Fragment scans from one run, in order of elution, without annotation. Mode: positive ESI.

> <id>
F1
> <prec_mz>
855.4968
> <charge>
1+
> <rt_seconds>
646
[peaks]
226.9513[5.82]
286.9901[100.00]
305.0006[4.07]
328.0166[3.33]
720.4546[11.48]
855.4962[37.16]
END

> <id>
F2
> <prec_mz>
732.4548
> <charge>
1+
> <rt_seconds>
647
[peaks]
123.0414[0.98]
124.9374[0.95]
158.9640[1.56]
167.9796[11.11]
172.9798[1.12]
185.9902[4.89]
195.0026[4.01]
226.9513[5.86]
240.9671[4.96]
241.9704[1.00]
242.9254[2.86]
256.9410[2.25]
256.9622[2.82]
299.1956[5.42]
325.0249[0.83]
376.9420[0.81]
413.2060[11.05]
414.2094[1.34]
435.1877[1.63]
456.2483[1.26]
478.2302[12.90]
479.2342[1.36]
591.5347[10.22]
592.5374[1.68]
689.4135[3.99]
690.4174[1.00]
714.7327[0.81]
732.4547[100.00]
END

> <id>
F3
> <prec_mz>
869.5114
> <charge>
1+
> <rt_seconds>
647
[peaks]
226.9513[10.88]
240.9668[6.65]
242.9251[3.34]
256.9411[3.67]
286.9901[100.00]
287.9925[3.42]
305.0007[5.55]
328.0168[4.66]
720.4537[4.08]
732.4542[20.14]
733.4579[15.06]
734.4635[3.00]
869.5123[35.28]
END

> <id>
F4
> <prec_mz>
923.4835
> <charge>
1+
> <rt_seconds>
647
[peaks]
158.9639[6.03]
226.9514[32.47]
240.9672[8.29]
242.9253[18.54]
286.9901[100.00]
308.9720[9.56]
328.0166[4.62]
362.9263[12.68]
378.9004[6.07]
430.9123[4.38]
719.2511[3.45]
720.4549[35.03]
855.4963[94.78]
856.5005[22.02]
END

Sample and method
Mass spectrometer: Q Exactive
Study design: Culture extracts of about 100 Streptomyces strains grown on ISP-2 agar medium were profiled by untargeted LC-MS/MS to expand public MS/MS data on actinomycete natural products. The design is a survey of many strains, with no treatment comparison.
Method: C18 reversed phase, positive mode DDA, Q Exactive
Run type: pooled QC
Project: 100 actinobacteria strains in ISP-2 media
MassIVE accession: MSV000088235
